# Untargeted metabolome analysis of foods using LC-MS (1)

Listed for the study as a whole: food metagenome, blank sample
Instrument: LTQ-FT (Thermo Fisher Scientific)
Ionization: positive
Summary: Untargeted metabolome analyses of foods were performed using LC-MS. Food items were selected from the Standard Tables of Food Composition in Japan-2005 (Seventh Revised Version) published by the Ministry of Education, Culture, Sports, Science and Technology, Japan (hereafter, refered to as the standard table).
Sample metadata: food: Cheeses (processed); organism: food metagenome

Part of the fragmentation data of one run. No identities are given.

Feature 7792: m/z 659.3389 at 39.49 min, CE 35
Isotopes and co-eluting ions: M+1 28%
245.087:183
387.263:55
415.260:157
489.253:1000

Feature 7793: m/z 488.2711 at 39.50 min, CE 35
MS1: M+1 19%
244.066:82
245.228:58
311.058:146
339.174:1000
357.195:508
424.012:144
435.051:83
452.183:496
453.252:145
470.145:987
471.287:65

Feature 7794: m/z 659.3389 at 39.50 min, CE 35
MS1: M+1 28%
245.151:222
246.126:44
387.216:50
415.179:195
416.215:68
489.273:1000
490.266:433

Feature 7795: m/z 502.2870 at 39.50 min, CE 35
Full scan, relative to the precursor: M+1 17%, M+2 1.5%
240.075:61
245.156:123
258.087:86
325.221:70
353.183:1000
371.206:163
437.888:90
466.178:404
484.155:873

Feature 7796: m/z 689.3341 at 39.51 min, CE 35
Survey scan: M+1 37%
243.106:41
300.146:56
372.118:61
390.192:48
401.069:43
411.220:158
429.211:289
503.262:88
522.223:52
540.312:259
558.298:1000
643.405:44
653.252:64
671.269:461

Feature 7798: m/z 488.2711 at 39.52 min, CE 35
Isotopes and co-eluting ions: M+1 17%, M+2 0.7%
244.040:94
245.252:48
311.074:128
339.127:928
357.181:481
424.029:128
435.079:80
452.192:506
453.171:148
470.170:1000
471.272:71

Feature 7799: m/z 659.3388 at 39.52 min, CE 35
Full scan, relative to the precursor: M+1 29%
245.121:202
246.074:46
387.232:50
415.247:155
416.315:71
489.302:1000
490.265:448

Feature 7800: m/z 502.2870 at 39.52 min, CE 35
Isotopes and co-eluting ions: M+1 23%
240.116:62
245.252:137
258.148:101
325.067:67
353.104:1000
371.238:169
437.985:88
466.181:361
484.161:881

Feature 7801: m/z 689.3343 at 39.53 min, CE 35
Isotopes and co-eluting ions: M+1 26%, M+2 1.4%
243.152:73
300.169:56
372.255:83
390.255:42
411.126:141
427.138:78
429.283:309
503.244:76
522.236:48
524.308:45
540.288:333
557.740:117
558.369:1000
653.364:86
671.314:444

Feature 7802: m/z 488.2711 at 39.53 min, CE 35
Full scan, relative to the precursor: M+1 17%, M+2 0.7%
244.094:57
245.208:132
311.197:67
312.128:85
339.120:466
340.104:670
357.100:261
358.145:353
406.764:64
424.304:49
425.218:98
436.167:57
452.395:163
453.225:482
454.290:106
470.323:366
471.250:1000
472.161:74

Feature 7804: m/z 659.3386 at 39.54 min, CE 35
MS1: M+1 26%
245.120:211
387.210:58
415.233:190
416.182:60
489.243:1000
490.257:323

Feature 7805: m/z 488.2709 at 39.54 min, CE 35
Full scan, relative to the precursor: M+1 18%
244.090:86
245.108:83
311.031:86
339.084:841
340.115:324
357.132:428
358.219:165
424.135:62
425.206:64
435.125:44
452.220:374
453.263:355
454.274:62
470.196:1000
471.198:547

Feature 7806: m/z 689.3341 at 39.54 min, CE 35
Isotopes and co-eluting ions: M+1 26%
243.189:61
300.140:47
372.301:64
390.257:53
411.170:137
427.293:40
429.250:232
503.235:84
522.216:54
530.241:40
540.196:284
558.177:1000
653.264:77
671.326:414

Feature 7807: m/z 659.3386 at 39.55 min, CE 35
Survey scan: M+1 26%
245.124:206
246.136:108
388.246:50
415.218:80
416.215:162
417.277:49
489.321:377
490.277:1000
491.277:283

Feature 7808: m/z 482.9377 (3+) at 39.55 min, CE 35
426.364:1000
639.009:967

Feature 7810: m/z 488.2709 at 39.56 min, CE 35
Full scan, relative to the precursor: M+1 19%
244.047:71
245.163:74
311.084:77
339.042:782
340.082:232
357.148:413
358.118:120
424.088:83
425.206:55
435.120:61
452.197:444
453.211:273
470.163:1000
471.210:417

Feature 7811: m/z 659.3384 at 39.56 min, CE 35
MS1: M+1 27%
245.114:173
246.221:104
415.236:73
416.226:177
417.292:43
489.291:343
490.297:1000
491.250:331

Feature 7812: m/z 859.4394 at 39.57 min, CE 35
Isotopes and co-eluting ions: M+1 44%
615.747:312
665.544:448
688.382:354
699.173:557
717.343:442
727.551:868
728.920:829
739.244:345
793.728:390
815.536:577
817.663:594
824.548:604
827.708:1000
836.724:333
837.346:331
840.875:363
842.726:727
843.395:369

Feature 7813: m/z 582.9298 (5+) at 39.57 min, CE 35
313.194:52
520.765:74
526.580:108
550.069:138
555.120:110
572.102:86
611.655:112
620.609:162
646.307:111
646.943:66
650.655:1000
658.745:60
687.448:252
701.859:72
739.665:203
777.256:77
777.887:55
1930.771:62

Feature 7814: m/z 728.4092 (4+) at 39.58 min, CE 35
469.356:43
582.837:71
620.871:93
650.702:223
687.409:68
702.122:41
777.393:105
778.091:41
815.264:248
861.474:46
867.281:1000
916.334:320
1953.146:69
1965.329:62
1996.911:101

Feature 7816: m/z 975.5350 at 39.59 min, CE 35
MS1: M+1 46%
311.233:342
339.292:443
407.157:341
452.452:372
488.378:1000
556.267:229
575.324:190
682.793:293
713.102:398
884.883:636
890.627:208
899.559:663
910.932:755
919.467:464
921.267:400
943.645:519
956.601:197
963.914:374

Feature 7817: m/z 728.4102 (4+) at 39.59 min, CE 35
469.358:44
582.604:57
620.590:89
650.624:229
680.466:43
687.418:72
701.745:79
777.447:165
809.604:45
815.155:276
867.218:1000
916.322:406
1976.864:56

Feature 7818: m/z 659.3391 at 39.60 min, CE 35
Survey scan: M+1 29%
245.097:179
246.087:136
247.153:70
415.183:57
416.205:121
417.205:134
489.264:218
490.267:691
491.281:1000

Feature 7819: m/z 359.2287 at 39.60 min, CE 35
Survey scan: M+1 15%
200.082:178
227.973:1000
341.262:72
342.240:58

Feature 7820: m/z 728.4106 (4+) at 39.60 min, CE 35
469.423:44
620.694:79
650.743:305
687.657:85
701.661:61
777.494:76
815.209:265
867.328:1000
916.335:302

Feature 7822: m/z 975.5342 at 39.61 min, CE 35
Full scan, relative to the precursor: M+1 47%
339.231:245
393.704:501
488.307:114
519.937:212
570.225:500
600.617:123
621.570:141
632.266:286
701.365:211
715.702:446
845.081:1000
859.648:263
872.688:141
902.013:118
919.357:468
931.653:320
956.835:198
957.639:500

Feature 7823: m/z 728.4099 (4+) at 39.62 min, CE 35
582.818:55
620.612:98
650.628:266
687.418:103
701.708:59
777.419:170
815.155:259
861.508:45
867.190:1000
916.242:401

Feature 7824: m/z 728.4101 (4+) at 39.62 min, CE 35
469.316:69
620.716:98
650.729:301
687.473:58
701.895:56
777.528:144
815.252:365
867.320:1000
916.352:398

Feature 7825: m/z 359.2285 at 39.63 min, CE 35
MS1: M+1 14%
200.157:186
228.033:1000
341.240:90
342.219:55

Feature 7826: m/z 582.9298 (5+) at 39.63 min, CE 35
313.206:58
469.461:41
520.646:58
526.604:117
550.205:135
555.132:147
611.637:53
620.775:167
646.402:109
647.275:77
650.695:1000
658.709:67
687.431:211
701.674:73
734.136:46
739.628:218
777.444:85
867.304:77
